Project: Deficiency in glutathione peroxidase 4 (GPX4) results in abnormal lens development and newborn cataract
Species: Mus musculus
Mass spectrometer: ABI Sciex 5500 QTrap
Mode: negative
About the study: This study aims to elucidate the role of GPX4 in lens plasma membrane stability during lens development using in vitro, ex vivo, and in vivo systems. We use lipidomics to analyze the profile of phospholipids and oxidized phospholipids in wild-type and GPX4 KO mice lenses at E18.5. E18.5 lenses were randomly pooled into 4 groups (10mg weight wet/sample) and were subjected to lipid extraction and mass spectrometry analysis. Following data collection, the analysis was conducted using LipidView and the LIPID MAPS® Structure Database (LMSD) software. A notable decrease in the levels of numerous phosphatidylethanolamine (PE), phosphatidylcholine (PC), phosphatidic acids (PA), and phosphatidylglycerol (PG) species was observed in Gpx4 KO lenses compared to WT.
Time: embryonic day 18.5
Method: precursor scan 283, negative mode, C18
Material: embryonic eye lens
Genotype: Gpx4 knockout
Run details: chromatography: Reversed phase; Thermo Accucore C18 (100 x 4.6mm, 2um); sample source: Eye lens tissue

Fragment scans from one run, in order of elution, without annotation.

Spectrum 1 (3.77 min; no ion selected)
489.2,100

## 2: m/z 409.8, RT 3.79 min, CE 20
131.0,100
153.0,22
195.0,14
295.9,15
305.9,22
314.2,41
346.3,17
350.0,14
370.0,24
409.9,41

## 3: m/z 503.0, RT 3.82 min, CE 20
339.0,23
352.9,15
357.0,17
359.0,14
379.0,30
402.9,31
422.9,18
443.0,29
482.9,30
502.9,100

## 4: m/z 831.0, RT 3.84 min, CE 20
315.1,36
527.0,55
566.9,69
586.9,37
607.0,38
626.9,46
706.9,35
770.9,34
810.9,36
830.8,100

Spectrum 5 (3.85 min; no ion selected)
414.3,9
480.9,100
489.1,30
522.3,20

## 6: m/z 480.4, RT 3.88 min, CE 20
255.2,19
283.3,100
283.7,7
317.0,11
319.1,7
353.0,10
400.9,8
412.8,9
440.9,7
480.3,16

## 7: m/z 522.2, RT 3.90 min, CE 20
245.0,29
349.0,19
351.1,19
377.9,25
399.0,22
414.8,38
422.0,19
441.9,28
481.9,20
522.0,100

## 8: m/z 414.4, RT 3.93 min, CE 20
157.1,23
223.0,22
307.0,32
311.0,37
318.2,25
335.0,28
355.0,46
374.9,44
394.9,100
396.9,34

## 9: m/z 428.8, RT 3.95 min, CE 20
301.0,12
305.0,19
341.0,13
349.0,13
364.9,12
368.9,30
388.9,35
408.9,34
410.9,13
428.9,100

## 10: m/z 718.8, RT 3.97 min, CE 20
421.0,34
426.9,27
444.9,30
514.9,37
553.0,26
578.9,31
613.1,25
618.8,37
698.9,24
718.8,100

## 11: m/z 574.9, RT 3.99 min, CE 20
342.9,36
351.0,48
362.9,37
370.9,34
410.9,40
494.9,32
514.9,28
534.9,76
554.9,36
574.9,100

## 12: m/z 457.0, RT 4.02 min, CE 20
301.0,12
313.0,11
333.0,15
353.0,14
356.9,29
377.0,19
396.9,21
416.9,36
436.9,34
456.9,100

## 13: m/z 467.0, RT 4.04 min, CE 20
293.2,44
294.2,31
303.0,28
323.0,32
386.9,27
403.1,22
406.9,29
426.9,37
446.9,31
467.0,100

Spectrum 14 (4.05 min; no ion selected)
403.5,11
480.4,84
489.4,100
509.5,7
562.0,21

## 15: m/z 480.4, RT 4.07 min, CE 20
255.2,18
283.3,100
357.0,4
381.0,2
400.9,5
412.9,4
421.0,3
440.9,7
461.0,6
480.2,18

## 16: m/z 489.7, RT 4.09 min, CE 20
172.1,8
283.1,71
284.1,27
317.2,11
404.0,9
409.9,13
430.0,16
450.0,16
470.0,13
490.0,100

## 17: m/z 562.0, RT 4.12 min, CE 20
298.1,16
346.1,41
347.1,26
358.0,22
453.9,19
482.0,46
493.9,17
521.9,16
541.9,27
561.9,100

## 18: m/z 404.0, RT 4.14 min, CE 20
169.0,4
304.0,6
318.0,4
324.0,8
344.0,4
357.1,4
358.2,100
364.0,6
383.9,10
404.0,40

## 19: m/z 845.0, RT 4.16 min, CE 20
319.0,58
341.1,86
513.0,39
540.9,46
561.0,47
584.9,100
681.1,41
724.9,64
824.9,44
844.9,47

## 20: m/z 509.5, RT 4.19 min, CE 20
323.0,28
345.9,35
429.9,48
449.9,30
463.1,28
469.9,30
488.9,30
489.9,44
491.8,69
509.2,100

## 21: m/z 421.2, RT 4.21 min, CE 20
267.1,4
283.2,3
321.0,4
341.0,11
360.9,6
380.9,17
400.9,8
403.2,100
420.9,11
421.1,26

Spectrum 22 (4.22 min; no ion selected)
420.5,19
480.6,100
489.3,80
524.0,29
664.5,22
703.4,6

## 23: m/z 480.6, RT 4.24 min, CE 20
255.2,11
283.2,100
313.0,8
337.1,11
400.9,6
420.9,9
440.8,9
460.9,9
480.2,12
480.9,25

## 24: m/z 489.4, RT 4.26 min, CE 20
283.1,100
283.5,7
325.0,4
333.0,2
388.9,2
408.9,5
448.9,3
468.9,4
471.2,2
489.2,19

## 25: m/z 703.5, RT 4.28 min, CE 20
309.4,53
371.0,53
425.0,67
472.9,33
488.2,80
582.9,40
617.9,53
622.9,40
684.0,73
703.3,100

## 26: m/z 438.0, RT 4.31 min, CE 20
265.2,37
318.0,12
358.0,31
378.0,24
392.1,12
398.0,28
408.2,15
417.9,26
437.9,41
438.1,100

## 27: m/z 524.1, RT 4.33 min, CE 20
247.0,20
340.0,21
360.0,20
380.0,14
419.9,17
423.9,13
463.9,26
484.0,26
503.9,20
523.9,100

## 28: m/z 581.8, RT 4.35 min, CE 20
304.9,78
324.9,20
340.0,24
397.9,30
461.9,19
470.5,20
501.9,20
521.9,22
541.9,28
581.9,100

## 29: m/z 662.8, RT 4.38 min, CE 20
457.0,29
458.9,30
502.9,35
542.9,32
562.9,31
582.9,54
602.9,50
622.9,55
643.0,51
662.9,100

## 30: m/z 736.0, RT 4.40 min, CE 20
338.2,35
340.9,38
384.1,35
397.1,54
489.9,35
595.9,41
655.9,52
675.9,39
715.9,58
735.9,100

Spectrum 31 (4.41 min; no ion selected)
419.3,42
430.1,21
480.3,100
489.4,33
515.0,12
528.5,18
547.0,36

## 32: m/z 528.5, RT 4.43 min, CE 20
319.0,64
327.0,65
383.0,74
409.0,59
420.9,57
428.9,62
448.9,78
468.9,80
488.9,100
508.9,68

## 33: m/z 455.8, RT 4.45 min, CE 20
284.3,100
312.0,19
332.1,17
356.0,17
375.9,14
395.9,22
415.9,14
435.9,21
455.9,69
456.2,32

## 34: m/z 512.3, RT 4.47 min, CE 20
339.2,100
368.9,27
388.9,26
392.9,21
432.0,34
452.9,34
472.9,42
491.9,28
492.9,29
512.3,49

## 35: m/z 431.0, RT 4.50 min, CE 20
307.0,23
327.0,16
331.0,23
351.0,24
371.0,38
385.2,12
391.0,40
410.9,34
412.8,22
430.9,100

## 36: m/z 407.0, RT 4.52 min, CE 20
274.9,14
292.9,25
310.9,14
327.0,10
338.9,14
347.0,29
366.9,28
387.0,26
388.8,10
406.9,100

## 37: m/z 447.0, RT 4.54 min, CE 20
303.0,13
323.0,19
341.0,14
347.0,16
359.1,17
366.9,23
387.0,19
406.9,27
426.9,28
446.9,100

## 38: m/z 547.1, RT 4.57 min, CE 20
343.0,27
363.0,30
383.0,30
403.0,27
426.9,24
466.9,32
486.9,35
506.9,33
526.9,38
546.9,100

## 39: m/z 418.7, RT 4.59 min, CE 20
172.1,22
200.1,17
295.1,14
315.0,23
331.0,16
339.0,20
359.0,45
379.0,37
398.9,40
418.9,100

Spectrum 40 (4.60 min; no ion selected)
415.3,11
480.4,100
552.4,25

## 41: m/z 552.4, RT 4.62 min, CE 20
120.1,22
283.3,100
408.9,23
425.0,22
473.0,22
492.9,37
506.2,32
512.9,34
532.9,49
552.2,37

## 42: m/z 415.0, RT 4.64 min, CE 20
311.0,11
315.0,10
319.2,11
329.0,10
331.0,10
335.0,24
355.0,29
375.0,30
394.9,25
414.9,100

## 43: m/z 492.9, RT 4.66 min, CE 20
329.0,13
364.9,18
389.0,15
392.9,12
412.9,23
432.9,33
452.9,18
472.9,17
492.9,29
493.1,100

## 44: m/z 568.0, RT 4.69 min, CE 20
282.2,38
283.3,95
384.0,28
403.9,37
487.9,26
508.0,29
508.2,38
527.9,36
547.9,25
567.9,100

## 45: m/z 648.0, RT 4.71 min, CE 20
473.2,27
474.2,100
474.7,3
475.2,100
475.7,3
475.9,3
547.9,3
587.9,2
627.9,3
647.9,6

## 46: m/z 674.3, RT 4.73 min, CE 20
473.2,100
473.7,9
501.2,14
674.2,1

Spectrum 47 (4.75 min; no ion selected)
407.1,44
465.5,19
480.0,100
489.2,75
506.9,84

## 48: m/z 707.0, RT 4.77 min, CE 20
421.0,40
455.0,42
473.2,78
543.0,41
546.9,43
560.9,40
580.9,42
666.9,56
686.9,40
706.9,100

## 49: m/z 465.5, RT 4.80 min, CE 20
196.0,15
301.0,21
302.0,12
321.0,12
322.1,15
386.0,13
425.0,12
445.0,15
446.0,15
465.2,100

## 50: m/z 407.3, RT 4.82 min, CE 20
173.1,12
301.0,12
306.9,18
319.0,16
323.0,14
347.0,20
367.0,47
387.0,28
407.0,100
407.3,16

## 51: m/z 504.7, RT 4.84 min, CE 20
341.0,77
361.0,40
379.0,21
380.9,26
384.9,22
404.9,26
444.9,45
464.9,32
484.9,26
504.9,100

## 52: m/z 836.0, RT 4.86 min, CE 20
299.1,82
333.1,100
371.0,49
437.9,76
442.8,58
463.9,60
592.0,49
695.8,51
715.9,56
835.9,84

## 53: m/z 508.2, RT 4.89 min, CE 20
166.0,28
172.2,23
283.2,23
302.2,45
304.0,16
324.1,22
404.0,30
467.9,38
487.9,24
507.9,100

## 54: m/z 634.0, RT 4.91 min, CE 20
405.9,32
409.9,39
449.9,54
473.9,46
534.0,34
593.9,44
614.0,66
616.0,37
633.9,100
634.2,66

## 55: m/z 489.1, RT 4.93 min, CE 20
283.1,100
283.7,3
365.0,4
404.9,3
409.0,7
428.9,7
448.9,8
468.9,9
488.9,10
489.2,44

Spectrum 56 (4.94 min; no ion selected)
414.0,26
480.1,50
489.3,64
496.6,17
507.7,100
565.0,26

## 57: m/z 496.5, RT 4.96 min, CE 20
313.0,48
333.0,48
353.0,48
369.0,41
373.0,50
429.1,41
436.9,52
456.9,52
476.9,46
496.9,100

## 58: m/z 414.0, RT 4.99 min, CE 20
172.1,12
310.2,10
314.0,7
326.2,10
354.0,24
370.2,42
393.9,17
394.2,9
395.9,8
414.0,100

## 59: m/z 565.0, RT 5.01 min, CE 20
361.0,37
381.0,67
400.9,44
429.1,32
440.9,32
460.9,35
485.0,49
505.0,46
525.0,33
564.9,100

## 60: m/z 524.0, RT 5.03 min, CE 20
153.1,4
205.0,9
255.2,17
336.0,4
464.3,5
477.2,7
478.1,100
503.9,5
523.9,10
524.2,6

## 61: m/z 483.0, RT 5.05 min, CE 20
299.0,39
319.0,45
339.0,45
357.0,14
359.0,20
402.9,31
423.0,35
442.9,22
462.9,31
482.9,100

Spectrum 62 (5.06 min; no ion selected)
420.6,17
451.1,44
480.2,33
489.3,100
552.8,19
584.2,14
687.5,17

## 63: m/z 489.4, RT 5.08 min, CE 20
283.1,100
305.0,6
324.9,6
345.0,7
369.0,9
409.0,11
428.9,13
449.0,8
468.9,6
489.2,33

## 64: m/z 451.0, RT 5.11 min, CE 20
299.2,73
307.0,44
351.0,20
367.1,27
371.0,25
391.0,38
405.2,24
430.9,30
450.9,54
451.2,100

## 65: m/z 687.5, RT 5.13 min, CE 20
172.1,10
214.1,21
299.2,4
299.8,3
300.3,3
341.1,4
484.0,3
641.2,4
687.2,100
687.8,5

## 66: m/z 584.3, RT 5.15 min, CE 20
299.2,8
360.0,4
380.0,5
400.1,4
438.0,4
459.9,3
503.9,4
538.2,6
583.9,6
584.2,100

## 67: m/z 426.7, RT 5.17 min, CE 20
299.1,9
303.0,10
318.9,7
323.0,8
343.0,10
346.9,13
366.9,14
386.9,12
406.9,34
426.9,100

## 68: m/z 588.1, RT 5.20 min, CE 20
273.2,58
299.3,47
327.3,36
343.3,43
415.1,36
443.9,38
447.9,26
527.9,36
547.9,43
588.1,100

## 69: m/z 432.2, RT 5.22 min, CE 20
175.0,9
332.0,8
344.1,8
352.1,4
372.0,9
384.1,12
388.1,5
391.9,15
411.9,8
432.1,100

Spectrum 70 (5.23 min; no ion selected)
408.4,8
480.5,30
489.4,100
496.0,3
663.1,18

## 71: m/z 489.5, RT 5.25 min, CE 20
283.1,100
283.6,5
326.0,1
489.2,9

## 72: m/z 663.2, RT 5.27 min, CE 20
283.1,100
284.1,46
431.1,32
478.9,26
482.9,23
499.0,33
602.9,26
622.9,22
642.9,26
662.9,74

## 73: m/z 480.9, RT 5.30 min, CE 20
337.0,26
357.0,61
376.9,20
380.9,17
401.0,17
421.0,31
440.9,31
460.9,40
462.9,17
480.9,100

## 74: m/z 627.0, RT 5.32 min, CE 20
379.0,29
442.9,25
461.0,23
462.9,27
480.9,23
546.9,23
566.9,28
586.9,52
606.9,51
626.9,100

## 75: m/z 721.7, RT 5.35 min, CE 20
353.0,47
395.0,37
446.9,37
517.9,48
540.0,40
601.9,38
615.9,47
681.9,40
701.9,49
721.9,100

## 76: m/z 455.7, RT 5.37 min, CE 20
292.0,13
305.1,17
308.0,20
312.0,12
351.9,13
356.0,21
376.0,18
415.9,16
455.3,24
455.9,100

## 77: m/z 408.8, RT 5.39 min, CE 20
301.0,11
302.9,11
305.1,37
309.0,14
325.0,18
329.0,27
349.0,14
368.9,17
388.9,34
409.0,100

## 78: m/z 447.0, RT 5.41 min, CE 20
303.0,24
323.0,20
338.9,15
343.0,16
346.9,14
367.0,27
386.9,18
406.9,34
427.0,50
446.9,100

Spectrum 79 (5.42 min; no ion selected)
489.4,75
573.0,100
588.5,17

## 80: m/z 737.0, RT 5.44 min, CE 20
393.1,27
450.9,26
533.0,39
592.9,29
632.9,29
656.9,55
676.8,35
696.9,37
716.9,30
736.9,100

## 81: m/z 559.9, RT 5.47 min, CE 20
283.0,24
303.0,27
307.0,23
356.9,24
376.0,38
396.0,40
459.9,29
519.9,24
539.9,56
559.9,100

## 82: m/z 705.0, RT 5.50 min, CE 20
381.0,38
393.0,38
403.0,42
456.9,62
461.0,48
480.9,62
521.0,37
540.9,47
684.9,45
704.9,100

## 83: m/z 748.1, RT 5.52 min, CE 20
371.0,49
391.1,77
483.9,51
563.9,100
583.9,79
588.0,81
623.9,51
688.0,75
747.9,96
748.2,56

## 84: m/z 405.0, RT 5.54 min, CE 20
172.1,14
186.2,13
261.0,14
299.1,17
325.0,18
344.9,16
365.0,30
384.9,33
404.9,34
405.2,100

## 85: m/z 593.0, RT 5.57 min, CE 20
349.0,26
368.9,25
389.0,34
409.0,28
428.9,37
492.9,23
532.9,31
552.9,29
572.9,45
592.9,100

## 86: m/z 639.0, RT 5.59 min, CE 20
351.0,22
367.0,23
473.0,27
478.9,27
498.9,23
538.9,37
558.9,30
578.9,35
618.9,47
638.9,100

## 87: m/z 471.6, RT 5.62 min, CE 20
172.1,55
328.0,19
348.0,13
371.0,13
371.9,18
392.0,22
411.9,27
431.9,23
452.0,22
471.9,100

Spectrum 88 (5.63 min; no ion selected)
404.7,100
455.1,86
490.5,79
508.3,43
549.4,36
583.0,86

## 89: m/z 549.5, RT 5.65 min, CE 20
293.0,50
315.1,53
365.0,35
384.9,39
469.2,54
470.0,38
503.2,85
509.9,51
529.9,46
549.3,100

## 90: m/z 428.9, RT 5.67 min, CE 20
304.9,24
329.0,28
341.1,14
349.0,17
369.0,37
383.1,16
388.9,23
408.9,48
410.8,14
429.0,100

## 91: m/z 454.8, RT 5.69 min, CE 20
291.0,17
311.0,49
331.0,48
350.9,18
354.9,22
375.0,36
394.9,34
414.9,44
434.9,23
454.9,100

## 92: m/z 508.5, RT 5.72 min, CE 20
283.2,84
305.0,63
325.1,61
345.0,74
365.0,70
428.9,60
448.9,84
468.9,100
488.9,90
490.7,75

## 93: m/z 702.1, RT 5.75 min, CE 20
312.3,49
320.2,26
338.2,47
345.0,23
404.1,25
404.9,23
656.3,21
661.9,24
681.9,34
702.0,100

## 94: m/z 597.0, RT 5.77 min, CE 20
373.0,17
392.9,20
412.9,23
432.9,25
473.0,15
496.9,14
516.9,14
536.9,22
596.9,33
597.2,100

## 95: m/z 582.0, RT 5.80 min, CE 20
305.0,86
325.0,15
338.0,16
398.0,26
417.9,16
501.9,22
522.0,14
536.2,23
561.9,32
581.9,100

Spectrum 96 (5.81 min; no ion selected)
423.4,33
480.2,100
489.2,22
508.6,33
726.0,50
989.0,100

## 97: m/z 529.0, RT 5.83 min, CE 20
305.0,21
325.0,30
345.0,25
365.0,21
385.0,29
448.9,40
468.9,25
488.9,21
508.9,37
528.9,100

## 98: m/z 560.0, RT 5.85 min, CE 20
243.0,28
281.0,34
299.1,29
375.9,34
416.0,37
459.9,33
513.7,34
519.9,32
539.9,58
559.9,100

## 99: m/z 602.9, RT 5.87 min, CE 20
303.0,30
306.9,30
379.0,27
409.0,34
418.9,27
502.9,37
518.9,27
522.9,31
582.9,53
602.9,100

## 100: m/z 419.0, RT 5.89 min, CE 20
172.1,32
249.2,31
313.2,60
315.0,38
319.0,31
339.0,32
359.0,34
378.9,55
398.9,42
418.9,100
